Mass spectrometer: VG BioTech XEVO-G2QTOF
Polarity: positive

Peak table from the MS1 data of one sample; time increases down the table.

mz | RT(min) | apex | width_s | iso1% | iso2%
136.948 | 14.46 | 2.0e2 | 2 | - | -
146.938 | 14.46 | 2.3e2 | 7 | - | -
145.954 | 14.46 | 1.7e2 | 2 | - | -
159.964 | 14.47 | 5.1e2 | 2 | - | -
117.931 | 14.47 | 1.7e2 | 2 | - | -
139.962 | 14.48 | 2.7e2 | 3 | - | -
161.967 | 14.48 | 2.2e2 | 2 | - | -
182.958 | 14.49 | 1.6e2 | 5 | - | -
89.939 | 14.49 | 1.2e2 | 4 | - | -
158.004 | 14.51 | 1.3e2 | 3 | - | -
163.941 | 14.52 | 4.1e2 | 2 | - | -
258.887 | 14.52 | 1.9e2 | 3 | - | -
142.962 | 14.53 | 3.4e2 | 3 | - | -
241.882 | 14.54 | 1.6e2 | 3 | - | -
161.969 | 14.55 | 1.4e2 | 7 | - | -
96.960 | 14.58 | 1.9e2 | 12 | - | -
156.964 | 14.59 | 1.9e2 | 3 | - | -
164.946 | 14.60 | 1.7e2 | 5 | - | -
154.967 | 14.60 | 1.5e2 | 1 | - | -
140.993 | 14.60 | 1.4e2 | 4 | - | -
186.981 | 14.60 | 1.2e2 | 2 | - | -
139.963 | 14.60 | 3.6e2 | 6 | - | -
136.953 | 14.60 | 1.7e2 | 7 | - | -
107.952 | 14.61 | 1.7e2 | 3 | - | -
163.939 | 14.62 | 4.7e2 | 6 | - | -
159.969 | 14.62 | 3.4e2 | 5 | - | -
97.971 | 14.62 | 1.8e2 | 2 | - | -
158.001 | 14.63 | 1.3e2 | 3 | - | -
142.962 | 14.63 | 1.3e2 | 2 | - | -
159.964 | 14.64 | 3.2e2 | 6 | - | -
139.967 | 14.65 | 1.2e2 | 3 | - | -
258.886 | 14.66 | 1.2e2 | 11 | - | -
182.962 | 14.68 | 1.8e2 | 2 | - | -
161.968 | 14.68 | 1.5e2 | 5 | - | -
89.940 | 14.68 | 1.5e2 | 5 | - | -
142.959 | 14.69 | 2.6e2 | 3 | - | -
145.924 | 14.69 | 2.3e2 | 2 | - | -
156.962 | 14.69 | 1.4e2 | 6 | - | -
163.936 | 14.69 | 2.9e2 | 4 | - | -
146.938 | 14.70 | 1.9e2 | 3 | - | -
187.962 | 14.70 | 1.2e2 | 4 | - | -
136.951 | 14.73 | 2.4e2 | 4 | - | -
97.965 | 14.73 | 1.7e2 | 5 | - | -
112.955 | 14.73 | 1.3e2 | 5 | - | -
145.951 | 14.74 | 1.4e2 | 2 | - | -
117.934 | 14.75 | 3.4e2 | 10 | - | -
139.969 | 14.75 | 1.2e2 | 3 | - | -
96.958 | 14.76 | 1.3e2 | 2 | - | -
128.953 | 14.76 | 5.5e2 | 2 | - | -
156.965 | 14.76 | 2.7e2 | 5 | - | -
187.966 | 14.77 | 1.3e2 | 2 | - | -
118.942 | 14.78 | 6.2e2 | 6 | - | -
171.991 | 14.78 | 1.4e2 | 2 | - | -
146.937 | 14.79 | 2.0e2 | 10 | - | -
169.977 | 14.79 | 1.2e2 | 3 | - | -
182.963 | 14.79 | 1.2e2 | 5 | - | -
159.964 | 14.79 | 3.5e2 | 2 | - | -
184.986 | 14.79 | 2.6e2 | 3 | - | -
161.966 | 14.79 | 2.1e2 | 2 | - | -
96.962 | 14.80 | 1.6e2 | 2 | - | -
128.970 | 14.80 | 1.4e2 | 2 | - | -
111.984 | 14.80 | 1.4e2 | 2 | - | -
139.961 | 14.80 | 3.0e2 | 7 | - | -
143.955 | 14.80 | 1.7e2 | 4 | - | -
182.959 | 14.80 | 1.3e2 | 3 | - | -
154.965 | 14.81 | 1.5e2 | 4 | - | -
107.947 | 14.82 | 1.6e2 | 2 | - | -
96.958 | 14.83 | 1.2e2 | 2 | - | -
163.940 | 14.83 | 5.4e2 | 10 | - | -
159.973 | 14.84 | 2.2e2 | 4 | - | -
142.960 | 14.85 | 2.5e2 | 9 | - | -
148.975 | 14.85 | 1.3e2 | 3 | - | -
97.969 | 14.86 | 2.5e2 | 12 | - | -
135.943 | 14.90 | 6.0e2 | 5 | - | -
96.960 | 14.90 | 1.9e2 | 7 | - | -
145.954 | 14.90 | 1.7e2 | 2 | - | -
258.885 | 14.91 | 1.8e2 | 2 | - | -
107.949 | 14.91 | 2.2e2 | 2 | - | -
184.992 | 14.92 | 1.9e2 | 3 | - | -
136.955 | 14.92 | 1.4e2 | 2 | - | -
143.956 | 14.93 | 2.6e2 | 3 | - | -
159.973 | 14.94 | 2.0e2 | 3 | - | -
136.946 | 14.94 | 1.5e2 | 2 | - | -
184.987 | 14.94 | 2.5e2 | 3 | - | -
145.953 | 14.96 | 1.4e2 | 3 | - | -
117.931 | 14.98 | 1.5e2 | 2 | - | -
